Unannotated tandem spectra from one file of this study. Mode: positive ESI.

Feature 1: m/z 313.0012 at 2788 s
peak 313.0012 100
